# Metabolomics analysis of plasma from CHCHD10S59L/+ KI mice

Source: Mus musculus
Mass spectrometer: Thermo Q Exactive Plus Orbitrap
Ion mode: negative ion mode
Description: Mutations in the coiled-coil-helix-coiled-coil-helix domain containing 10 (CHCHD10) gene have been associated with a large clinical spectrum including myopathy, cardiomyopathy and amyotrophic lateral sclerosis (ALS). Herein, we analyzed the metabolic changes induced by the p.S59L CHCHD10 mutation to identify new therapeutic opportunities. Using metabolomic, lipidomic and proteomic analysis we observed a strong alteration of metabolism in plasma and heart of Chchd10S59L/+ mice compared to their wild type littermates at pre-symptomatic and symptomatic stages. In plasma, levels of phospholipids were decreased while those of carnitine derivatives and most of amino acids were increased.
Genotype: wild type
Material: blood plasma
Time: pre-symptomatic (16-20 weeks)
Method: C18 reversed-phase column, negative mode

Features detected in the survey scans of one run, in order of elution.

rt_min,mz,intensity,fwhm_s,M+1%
0.80,380.973,8.8e5,2,-
0.80,127.050,8.5e5,5,-
0.80,281.037,8.4e5,2,-
0.80,343.944,8.3e5,2,-
0.80,427.905,7.5e5,2,-
0.80,359.918,6.4e5,3,-
0.80,411.932,5.2e5,3,-
0.80,202.012,5.1e5,2,-
0.80,443.880,4.9e5,2,-
0.80,511.867,4.1e5,2,-
0.80,647.842,2.8e5,2,-
0.80,679.791,2.2e5,3,-
0.80,157.011,1.6e5,7,-
0.81,59.012,5.4e5,1,-
0.81,319.977,2.4e5,2,-
0.81,335.951,2.2e5,2,-
0.81,353.962,2.0e5,2,-
0.81,505.911,1.9e5,1,-
0.81,214.033,1.9e5,3,-
0.81,147.065,1.6e5,3,-
0.81,242.075,6.5e5,2,-
0.81,168.027,4.5e5,2,-
0.81,473.884,2.7e5,3,-
0.81,337.988,2.7e5,2,-
0.81,527.841,2.4e5,3,-
0.81,541.872,2.4e5,3,-
0.81,258.050,2.2e5,2,-
0.81,377.011,2.2e5,3,-
0.81,557.846,1.8e5,2,-
0.81,403.938,1.6e5,2,-
0.81,419.913,1.5e5,2,-
0.82,373.949,4.1e5,3,-
0.82,236.015,3.3e5,3,-
0.82,506.811,3.2e5,3,-
0.82,405.897,3.1e5,4,-
0.82,392.985,3.1e5,2,-
0.82,457.911,2.7e5,3,-
0.82,525.898,2.3e5,3,-
0.82,574.799,2.1e5,1,-
0.82,590.773,2.0e5,2,-
0.82,625.834,1.9e5,2,-
0.82,389.923,4.8e5,3,-
0.82,282.011,3.5e5,2,-
0.82,365.973,3.0e5,2,-
0.82,79.956,3.0e5,4,-
0.82,585.909,2.1e5,1,-
0.82,609.859,1.7e5,2,-
0.82,286.875,8.5e5,3,-
0.82,438.824,4.6e5,2,-
0.82,349.999,4.4e5,2,-
0.82,433.960,4.4e5,2,-
0.82,370.089,3.4e5,3,-
0.82,406.876,3.1e5,2,-
0.82,417.987,2.8e5,2,-
0.82,449.934,2.7e5,1,-
0.82,334.025,2.3e5,1,-
0.82,386.063,2.1e5,2,-
0.82,517.922,2.0e5,1,-
0.82,501.948,1.9e5,2,-
0.82,460.960,1.6e5,2,-
0.83,354.862,9.5e5,3,-
0.83,214.023,9.3e5,2,-
0.83,338.888,6.9e5,3,-
0.83,241.023,5.5e5,3,-
0.83,422.850,5.4e5,2,-
0.83,370.836,5.0e5,3,-
0.83,332.881,4.1e5,3,-
0.83,58.005,3.5e5,2,-
0.83,490.838,2.9e5,2,-
0.83,186.938,2.9e5,2,-
0.83,266.037,2.9e5,3,-
0.83,232.026,2.7e5,2,-
0.83,316.906,2.5e5,2,-
0.83,73.028,2.5e5,3,-
0.83,112.015,2.1e5,3,-
0.83,454.798,2.0e5,2,-
0.83,125.005,1.9e5,3,-
0.83,356.860,1.9e5,2,-
0.83,376.999,1.7e5,2,-
0.83,171.946,1.7e5,3,-
0.83,474.863,1.6e5,2,-
0.83,348.983,1.5e5,1,-
0.83,254.927,7.6e5,3,-
0.83,99.007,6.4e5,4,-
0.83,83.013,4.7e5,2,-
0.83,129.018,2.4e5,5,-
0.83,333.983,2.2e5,2,-
0.83,200.890,2.0e5,3,-
0.83,280.995,2.0e5,3,-
0.83,337.909,2.0e5,3,-
0.83,302.849,1.8e5,3,-
0.84,305.961,8.7e5,3,-
0.84,248.919,8.6e5,3,-
0.84,321.935,7.3e5,3,-
0.84,253.948,7.1e5,4,-
0.84,232.944,6.5e5,3,-
0.84,264.893,4.5e5,3,-
0.84,115.039,4.2e5,3,-
0.84,289.987,4.0e5,3,-
0.84,299.118,3.6e5,3,-
0.84,182.056,3.5e5,3,-
0.84,418.038,3.3e5,3,-
0.84,255.072,2.9e5,2,-
0.84,263.039,2.9e5,2,-
0.84,102.055,2.7e5,5,-
0.84,323.038,2.4e5,1,-
0.84,301.056,2.0e5,2,-
0.84,372.834,1.8e5,2,-
0.84,311.954,1.7e5,2,-
0.84,385.116,1.5e5,2,-
0.84,125.023,1.0e6,3,-
0.84,104.034,9.2e5,5,-
0.84,95.013,8.8e5,3,-
0.84,128.034,8.6e5,4,-
0.84,164.038,8.6e5,3,-
0.84,250.021,6.4e5,2,-
0.84,284.099,5.5e5,3,-
0.84,311.927,5.2e5,2,-
0.84,58.005,4.3e5,1,-
0.84,285.082,3.5e5,2,-
0.84,277.973,3.2e5,3,-
0.84,240.998,2.6e5,1,-
0.84,261.023,2.5e5,2,-
0.84,322.914,2.5e5,3,-
0.84,97.028,2.4e5,3,-
0.84,434.012,2.1e5,2,-
0.84,318.009,1.8e5,2,-
0.84,72.008,1.8e5,2,-
0.84,300.082,1.6e5,3,-
0.85,412.032,1.0e6,2,19
0.85,207.051,8.9e5,4,-
0.85,177.040,7.4e5,3,-
0.85,200.017,6.6e5,2,-
0.85,354.152,5.2e5,3,-
0.85,265.995,4.1e5,2,-
0.85,345.021,3.7e5,2,-
0.85,215.991,3.6e5,2,-
0.85,265.021,3.3e5,2,-
0.85,360.995,3.1e5,2,-
0.85,323.979,2.8e5,4,-
0.85,395.889,2.5e5,1,-
0.85,379.915,2.4e5,2,-
0.85,308.986,2.1e5,2,-
0.85,227.077,2.1e5,2,-
0.85,140.980,1.8e5,2,-
0.85,99.044,1.8e5,2,-
0.85,151.060,1.7e5,2,-
0.85,349.095,1.6e5,2,-
0.85,175.072,1.5e5,5,-
0.85,269.088,1.0e6,2,-
0.85,300.890,8.6e5,2,-
0.85,344.102,8.6e5,2,15
0.85,307.085,8.3e5,2,-
0.85,307.115,6.3e5,2,-
0.85,189.087,5.5e5,2,-
0.85,91.002,4.8e5,2,-
0.85,339.141,4.5e5,2,-
0.85,346.988,4.4e5,2,-
0.85,373.907,3.4e5,1,-
0.85,387.115,3.4e5,3,-
0.85,148.024,3.3e5,3,-
0.85,357.933,2.9e5,2,-
0.85,360.958,2.9e5,2,-
0.85,147.029,2.7e5,4,-
0.85,384.852,2.7e5,2,-
0.85,327.901,2.6e5,2,-
0.85,485.983,2.4e5,1,-
0.85,114.018,2.2e5,3,-
0.85,295.953,2.1e5,2,-
0.85,341.109,2.0e5,3,-
0.85,306.088,1.9e5,2,-
0.85,139.984,1.9e5,2,-
0.85,279.027,1.7e5,2,-
0.85,205.052,1.7e5,2,-
0.85,331.014,1.7e5,2,-
0.86,169.985,1.0e6,2,-
0.86,243.966,9.0e5,3,-
0.86,365.006,8.7e5,2,-
0.86,68.994,7.4e5,3,-
0.86,287.050,6.5e5,1,-
0.86,329.945,5.9e5,2,-
0.86,284.916,5.1e5,2,-
0.86,271.068,5.0e5,1,-
0.86,214.048,3.5e5,2,-
0.86,292.970,3.5e5,2,-
0.86,316.864,3.4e5,2,-
0.86,362.962,3.3e5,2,-
0.86,280.104,3.0e5,2,-
0.86,470.009,2.8e5,2,-
0.86,389.134,2.7e5,2,-
0.86,460.938,2.5e5,1,-
0.86,368.878,2.5e5,2,-
0.86,173.092,2.2e5,2,-
0.86,309.032,2.1e5,1,-
0.86,360.983,1.9e5,2,-
0.86,322.872,1.7e5,2,-
0.86,279.090,1.0e6,1,-
0.86,118.930,8.8e5,2,-
0.86,160.061,7.3e5,2,-
0.86,354.073,7.2e5,3,-
